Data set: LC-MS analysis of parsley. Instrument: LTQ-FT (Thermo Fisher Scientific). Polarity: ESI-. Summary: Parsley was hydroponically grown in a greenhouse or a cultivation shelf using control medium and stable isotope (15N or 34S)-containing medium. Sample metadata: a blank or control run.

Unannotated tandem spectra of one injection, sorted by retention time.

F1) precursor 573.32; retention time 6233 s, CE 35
{519.54 (100); 521.54 (52); 520.47 (6)}

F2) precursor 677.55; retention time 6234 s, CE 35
{659.81 (100); 641.41 (66); 615.81 (29); 614.56 (23); 593.30 (22); 658.58 (19); 613.10 (16); 579.68 (16); 631.41 (12); 640.10 (12); 589.27 (10); 605.60 (10); 587.85 (9); 657.57 (8); 591.91 (7); 621.33 (7); 387.68 (7); 545.88 (7); 565.37 (7); 557.48 (6); 348.51 (6); 514.49 (5)}

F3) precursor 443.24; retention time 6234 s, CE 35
{407.31 (100); 387.47 (26); 424.57 (23); 425.42 (20); 399.41 (18); 353.41 (18); 406.59 (13); 259.24 (10); 388.72 (10); 398.09 (9); 427.39 (8); 405.22 (8); 277.45 (7); 219.18 (7); 338.70 (6); 237.21 (5); 363.23 (5); 415.22 (5); 443.06 (5); 265.15 (5); 154.94 (4); 371.48 (3)}

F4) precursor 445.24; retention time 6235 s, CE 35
{381.05 (100); 408.46 (17); 429.32 (14); 409.55 (14); 407.36 (12); 413.37 (11); 401.46 (11); 353.43 (9); 337.31 (7); 426.81 (6); 398.86 (5); 377.25 (4); 364.28 (4); 382.31 (4); 427.47 (4); 236.38 (3); 389.40 (3); 387.55 (3)}

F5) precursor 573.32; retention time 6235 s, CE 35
{519.49 (100); 555.37 (4)}

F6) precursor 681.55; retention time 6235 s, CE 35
{613.31 (100); 663.51 (81); 513.38 (41); 618.10 (36); 653.72 (35); 681.71 (32); 622.95 (31); 387.17 (29); 452.44 (28); 397.48 (23); 511.85 (22); 627.39 (18); 565.26 (18); 662.88 (16); 609.56 (14); 645.20 (14); 287.23 (13); 535.67 (13); 527.40 (13); 637.95 (13); 487.71 (11); 415.48 (11)}

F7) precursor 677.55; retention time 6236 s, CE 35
{633.75 (100); 659.81 (56); 659.14 (49); 613.30 (47); 615.55 (44); 641.63 (30); 608.27 (30); 640.26 (25); 597.76 (25); 660.84 (22); 593.17 (21); 439.05 (18); 603.25 (16); 589.81 (15); 349.79 (12); 519.80 (9); 314.03 (7); 643.13 (6); 361.37 (6); 576.49 (6); 661.72 (5); 550.26 (4)}

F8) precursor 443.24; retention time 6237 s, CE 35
{407.37 (100); 387.40 (60); 399.38 (51); 425.50 (36); 389.44 (21); 353.41 (18); 424.45 (18); 411.35 (13); 355.34 (12); 405.46 (11); 352.78 (10); 401.47 (10); 277.44 (7); 259.52 (7); 341.42 (7); 415.32 (7); 168.04 (7); 339.47 (7); 385.38 (6); 362.27 (5); 325.42 (5); 440.33 (5)}

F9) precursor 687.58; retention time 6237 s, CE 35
{642.74 (100); 641.68 (28)}

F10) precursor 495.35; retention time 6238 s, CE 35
{479.53 (100); 478.85 (92); 461.35 (82); 452.29 (70); 480.28 (41); 453.38 (38); 434.76 (26); 379.45 (25); 451.29 (23); 481.39 (20); 495.38 (20); 439.59 (18); 299.45 (17); 213.15 (17); 459.51 (12); 433.10 (12); 437.41 (12); 383.49 (9); 482.14 (9); 466.61 (8); 342.26 (8); 381.45 (8)}

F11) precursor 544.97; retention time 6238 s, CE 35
{481.10 (100); 499.18 (69); 500.28 (44); 477.43 (24); 508.18 (23); 526.55 (20); 501.28 (19); 466.26 (16); 487.40 (14); 527.43 (14); 528.70 (14); 305.46 (14); 460.70 (14); 473.26 (11); 486.31 (11); 498.20 (10); 430.96 (10); 485.20 (8); 389.73 (8); 224.41 (8); 490.34 (8); 341.25 (5)}

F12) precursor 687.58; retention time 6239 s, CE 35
{642.70 (100); 641.73 (52)}

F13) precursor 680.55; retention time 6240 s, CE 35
{662.13 (100); 663.15 (77); 620.49 (54); 612.27 (51); 634.44 (49); 617.86 (48); 622.12 (40); 644.71 (39); 636.29 (35); 462.17 (34); 576.67 (33); 477.37 (30); 512.24 (28); 469.48 (27); 558.44 (26); 606.69 (25); 622.80 (24); 494.91 (22); 619.25 (19); 626.63 (17); 599.33 (16); 592.58 (15)}

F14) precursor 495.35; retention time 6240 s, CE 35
{431.11 (100); 477.46 (22); 451.62 (9); 479.53 (6); 433.57 (5); 450.60 (5); 459.18 (5)}

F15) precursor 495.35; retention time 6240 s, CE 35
{479.50 (100); 478.49 (48); 480.62 (39); 461.53 (31); 377.54 (26); 460.48 (22); 243.03 (21); 482.43 (21); 439.54 (18); 415.60 (17); 438.44 (17); 481.44 (14); 467.82 (12); 435.36 (12); 321.20 (12); 451.33 (11); 365.50 (11); 429.09 (10); 312.34 (9); 453.49 (9); 375.36 (8); 459.27 (8)}

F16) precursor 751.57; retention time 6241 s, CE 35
{715.54 (100); 713.71 (30); 707.51 (16); 705.78 (12); 733.69 (10); 495.84 (9); 683.77 (9); 732.97 (8); 734.31 (7); 563.60 (7); 498.25 (7); 463.74 (7); 735.89 (6); 658.73 (6); 686.73 (5); 627.48 (5); 359.47 (5); 505.38 (5); 675.37 (4); 497.40 (4); 679.11 (4); 451.69 (4)}

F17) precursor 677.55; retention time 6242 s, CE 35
{659.88 (100); 634.53 (91); 624.18 (76); 561.82 (65); 529.95 (62); 615.79 (55); 641.65 (52); 640.47 (48); 597.42 (42); 616.88 (32); 663.48 (26); 632.28 (25); 662.41 (24); 590.71 (23); 594.11 (21); 611.30 (20); 660.68 (20); 618.63 (19); 642.32 (17); 648.71 (17); 227.38 (12); 230.18 (12)}

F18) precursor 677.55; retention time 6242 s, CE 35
{661.27 (100); 661.92 (68); 643.81 (48); 599.94 (40); 618.41 (36); 663.13 (28); 590.89 (23); 505.19 (20); 428.57 (18); 622.60 (17); 635.21 (15); 633.36 (15); 650.81 (15); 343.28 (14); 463.65 (12); 561.73 (12); 641.61 (11); 648.09 (11); 313.32 (11); 349.37 (10); 479.60 (10); 473.24 (9)}

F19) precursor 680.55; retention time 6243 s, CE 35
{661.78 (100); 626.51 (71); 618.54 (63); 663.02 (63); 599.40 (56); 456.57 (43); 634.40 (34); 536.75 (29); 638.07 (27); 620.45 (25); 605.84 (24); 462.45 (23); 564.34 (22); 603.59 (22); 552.46 (22); 612.33 (14); 607.07 (14); 617.54 (13); 525.50 (13); 500.33 (12); 519.68 (10); 459.35 (10)}

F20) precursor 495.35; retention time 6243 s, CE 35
{431.11 (100); 477.44 (19); 479.36 (18); 433.66 (9); 476.53 (7); 459.22 (5); 451.74 (5); 478.34 (4); 450.85 (3)}

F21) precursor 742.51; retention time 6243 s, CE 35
{412.33 (100); 724.56 (16)}

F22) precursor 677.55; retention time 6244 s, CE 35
{659.58 (100); 616.68 (89); 642.37 (85); 606.72 (82); 615.61 (73); 660.78 (61); 355.37 (52); 632.69 (46); 464.92 (40); 597.38 (39); 663.18 (38); 619.16 (35); 614.33 (35); 634.98 (34); 644.84 (31); 527.68 (30); 536.24 (27); 508.20 (26); 640.17 (25); 631.76 (22); 315.16 (21); 342.99 (18)}

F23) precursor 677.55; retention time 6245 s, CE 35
{593.00 (100); 660.92 (59); 507.68 (52); 618.15 (50); 658.85 (49); 642.97 (47); 635.92 (43); 623.65 (32); 619.45 (32); 533.35 (28); 343.01 (27); 605.65 (27); 613.39 (24); 578.23 (23); 661.54 (22); 383.37 (21); 480.10 (20); 350.31 (20); 560.27 (19); 591.78 (19); 553.67 (19); 616.95 (18)}

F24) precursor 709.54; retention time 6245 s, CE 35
{279.24 (100); 387.36 (74); 655.32 (13); 447.36 (11); 653.50 (5); 637.58 (5); 693.82 (4); 665.03 (4); 437.29 (3); 681.06 (3)}

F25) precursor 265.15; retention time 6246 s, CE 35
{96.81 (100)}

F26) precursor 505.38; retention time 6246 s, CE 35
{459.60 (100); 469.44 (6); 487.66 (6); 461.37 (5); 489.48 (4); 393.34 (3)}

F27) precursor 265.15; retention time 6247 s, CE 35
{96.91 (100)}

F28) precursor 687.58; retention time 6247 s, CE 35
{643.73 (100); 642.97 (19); 642.08 (8)}

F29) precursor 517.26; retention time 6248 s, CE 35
{463.37 (100); 499.59 (13); 501.28 (7); 473.32 (6); 461.36 (4); 475.63 (4); 474.53 (3)}

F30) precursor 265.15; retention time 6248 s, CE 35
{96.85 (100)}

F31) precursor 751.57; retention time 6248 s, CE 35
{715.61 (100); 733.42 (31); 713.42 (22); 699.57 (14); 691.83 (13); 736.75 (11); 586.83 (10); 606.75 (9); 687.65 (7); 427.49 (6); 633.69 (6); 458.32 (6); 678.30 (5); 655.56 (5); 498.30 (4); 589.52 (4); 707.36 (4); 567.54 (4); 697.52 (4); 636.07 (4); 708.94 (4); 723.80 (3)}

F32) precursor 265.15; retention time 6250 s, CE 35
{96.88 (100)}

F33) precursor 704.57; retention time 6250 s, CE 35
{686.67 (100); 687.70 (86); 685.56 (73); 449.36 (44); 688.77 (40); 650.46 (27); 448.50 (14); 641.83 (12); 657.91 (10); 690.26 (7); 374.38 (7); 669.14 (7); 610.65 (6); 618.27 (6); 659.88 (6); 518.33 (5); 497.50 (5); 658.69 (5); 450.43 (4); 466.59 (4); 434.52 (4); 431.74 (3)}

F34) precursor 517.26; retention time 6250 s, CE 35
{463.34 (100); 473.33 (16); 499.50 (12); 501.39 (6); 413.52 (5); 489.65 (4); 427.25 (4); 471.36 (3); 475.36 (3)}

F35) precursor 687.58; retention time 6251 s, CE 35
{643.82 (100); 642.85 (39)}

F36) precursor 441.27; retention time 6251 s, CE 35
{422.39 (100); 397.23 (99); 423.19 (84); 321.57 (76); 379.34 (68); 325.16 (66); 403.21 (47); 405.42 (39); 381.50 (36); 378.60 (33); 394.91 (29); 407.54 (28); 175.05 (27); 356.29 (24); 382.51 (22); 409.82 (22); 424.43 (21); 285.38 (20); 337.17 (19); 367.53 (18); 393.64 (18); 297.44 (16)}

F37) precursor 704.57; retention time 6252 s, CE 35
{687.69 (100); 686.65 (90); 685.64 (89); 688.62 (46); 449.56 (41); 658.50 (20); 450.26 (18); 669.41 (17); 448.45 (15); 683.72 (14); 660.16 (14); 650.67 (9); 684.61 (9); 618.68 (9); 580.63 (8); 676.95 (8); 464.43 (6); 704.93 (5); 472.84 (5); 612.59 (5); 640.58 (4); 641.64 (4)}

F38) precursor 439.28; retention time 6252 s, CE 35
{423.66 (100); 323.03 (33); 394.57 (29); 422.73 (26); 377.38 (23); 367.27 (20); 397.30 (19); 325.06 (18); 369.35 (15); 403.66 (15); 373.59 (14); 299.41 (11); 267.44 (10); 273.30 (9); 353.32 (9); 379.39 (8); 411.73 (8); 380.48 (8); 255.33 (7); 387.62 (7); 405.62 (6); 381.46 (6)}

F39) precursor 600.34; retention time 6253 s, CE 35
{581.60 (100); 582.34 (96); 583.39 (51); 542.55 (46); 584.36 (43); 537.55 (36); 369.61 (25); 533.45 (24); 472.36 (22); 555.84 (20); 439.51 (15); 585.39 (15); 475.50 (13); 593.46 (13); 312.13 (13); 394.38 (12); 455.81 (12); 253.58 (10); 397.56 (10); 401.25 (9); 331.14 (9); 521.70 (7)}

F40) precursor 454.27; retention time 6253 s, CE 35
{408.37 (100); 407.60 (17); 436.33 (4); 435.65 (3)}

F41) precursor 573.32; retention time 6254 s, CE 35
{520.52 (100); 555.12 (5); 519.39 (4)}

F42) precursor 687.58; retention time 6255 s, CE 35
{641.70 (100)}

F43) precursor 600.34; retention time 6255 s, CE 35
{582.46 (100); 557.36 (69); 583.36 (66); 556.42 (56); 581.61 (41); 564.80 (28); 584.60 (19); 508.02 (18); 562.53 (15); 494.20 (15); 585.57 (14); 285.42 (14); 466.49 (13); 301.34 (12); 572.35 (11); 394.35 (11); 539.74 (10); 339.12 (9); 428.55 (8); 543.58 (7); 257.16 (7); 362.97 (7)}

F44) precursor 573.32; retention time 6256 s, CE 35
{520.48 (100); 519.66 (6); 556.59 (4)}

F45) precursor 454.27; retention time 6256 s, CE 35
{408.25 (100)}

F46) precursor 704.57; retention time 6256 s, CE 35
{687.79 (100); 688.64 (51); 650.56 (49); 645.06 (25); 559.02 (23); 592.56 (22); 689.27 (21); 652.59 (19); 668.40 (17); 451.33 (16); 613.79 (15); 589.67 (14); 561.49 (13); 350.14 (13); 620.05 (11); 353.49 (10); 685.75 (10); 448.60 (10); 269.22 (8); 376.16 (8); 689.95 (6); 691.44 (6)}

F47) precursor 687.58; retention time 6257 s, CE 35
{641.69 (100)}

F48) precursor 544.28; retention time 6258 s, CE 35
{499.46 (100); 500.44 (59); 526.94 (29); 486.41 (26); 489.53 (25); 525.80 (25); 517.30 (23); 323.47 (20); 328.28 (16); 498.77 (13); 428.31 (11); 413.40 (11); 427.51 (8); 501.50 (8); 523.43 (7); 421.52 (6); 485.46 (6); 296.08 (6); 430.45 (6); 483.46 (5); 267.29 (5); 502.31 (3)}

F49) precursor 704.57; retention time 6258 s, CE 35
{688.71 (100); 688.01 (65); 670.42 (63); 660.06 (22); 394.38 (20); 689.73 (19); 265.18 (19); 580.89 (18); 684.40 (17); 645.70 (17); 660.69 (17); 650.73 (17); 651.36 (15); 452.48 (14); 532.50 (13); 509.50 (13); 646.57 (13); 647.98 (12); 654.77 (11); 638.26 (11); 644.66 (11); 589.32 (10)}

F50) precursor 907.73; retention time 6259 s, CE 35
{845.40 (100); 891.69 (73); 869.21 (54); 851.46 (43); 889.58 (40); 795.41 (35); 838.73 (27); 774.90 (26); 463.41 (26); 853.42 (25); 791.35 (23); 866.09 (23); 588.51 (22); 830.00 (21); 679.65 (19); 412.35 (16); 351.34 (16); 577.59 (15); 589.85 (14); 785.73 (13); 861.71 (12); 871.98 (11)}

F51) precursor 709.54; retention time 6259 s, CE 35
{279.31 (100); 387.34 (61); 655.42 (9); 690.62 (8); 665.59 (7); 691.66 (6); 447.34 (5); 653.48 (5)}

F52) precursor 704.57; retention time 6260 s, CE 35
{687.75 (100); 688.71 (68); 649.81 (50); 686.97 (46); 451.47 (42); 660.12 (41); 686.34 (41); 689.89 (38); 659.34 (38); 669.42 (35); 449.60 (33); 423.77 (29); 644.19 (23); 450.52 (23); 534.72 (23); 651.68 (20); 690.83 (18); 668.04 (17); 433.43 (14); 519.77 (11); 421.64 (11); 632.34 (10)}

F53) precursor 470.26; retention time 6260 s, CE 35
{426.30 (100); 451.54 (52); 452.48 (15); 427.27 (7); 396.51 (5); 433.61 (5); 381.38 (4); 203.90 (4); 259.42 (4); 371.34 (3); 450.15 (3)}

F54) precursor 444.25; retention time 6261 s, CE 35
{408.30 (100); 425.42 (86); 399.38 (59); 387.29 (56); 242.20 (41); 397.35 (33); 427.63 (29); 438.45 (24); 444.61 (23); 429.53 (22); 383.38 (21); 352.21 (20); 388.61 (20); 319.19 (20); 359.68 (15); 400.45 (15); 194.79 (15); 354.48 (15); 317.10 (15); 218.40 (14); 401.61 (12); 356.47 (12)}

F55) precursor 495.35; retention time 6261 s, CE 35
{432.08 (100); 481.18 (65); 477.58 (64); 451.64 (57); 479.75 (54); 458.27 (52); 478.69 (51); 433.31 (39); 480.44 (35); 243.93 (25); 468.57 (19); 453.55 (18); 364.57 (13); 437.55 (13); 434.42 (12); 459.53 (12); 452.31 (11); 412.26 (10); 417.05 (10); 393.48 (9); 429.52 (9); 241.04 (7)}

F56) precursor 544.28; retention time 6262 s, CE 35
{499.44 (100); 500.56 (38); 503.40 (33); 486.80 (33); 501.79 (23); 525.45 (18); 526.27 (15); 472.38 (15); 469.99 (15); 385.34 (8); 390.64 (8); 515.52 (7); 232.16 (5); 436.35 (4); 516.39 (3)}

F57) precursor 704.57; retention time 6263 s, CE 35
{687.74 (100); 686.78 (77); 450.46 (54); 651.56 (47); 688.87 (38); 649.56 (35); 449.39 (23); 669.30 (21); 637.39 (18); 704.80 (13); 519.44 (12); 451.52 (11); 661.88 (10); 591.35 (8); 689.50 (8); 447.31 (8); 461.46 (8); 643.57 (7); 433.61 (7); 420.21 (6); 646.80 (6); 423.33 (5)}

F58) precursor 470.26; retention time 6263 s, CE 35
{426.15 (100); 451.28 (65); 452.35 (38); 434.33 (12); 455.12 (10); 395.04 (8); 396.51 (7); 313.51 (6); 381.62 (5); 467.45 (4); 406.14 (4); 325.41 (4); 389.80 (4); 453.81 (3); 153.01 (3); 424.48 (3)}

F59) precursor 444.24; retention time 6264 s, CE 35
{399.56 (100); 387.40 (94); 407.39 (88); 400.49 (72); 354.48 (56); 398.22 (41); 425.55 (38); 371.58 (30); 426.18 (29); 408.32 (28); 388.45 (28); 405.04 (25); 428.81 (24); 363.23 (24); 392.38 (24); 381.86 (24); 292.99 (19); 353.79 (17); 427.60 (15); 263.47 (14); 192.88 (14); 259.10 (13)}

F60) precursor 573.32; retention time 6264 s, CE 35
{519.49 (100); 521.45 (74); 531.35 (4); 539.51 (4)}
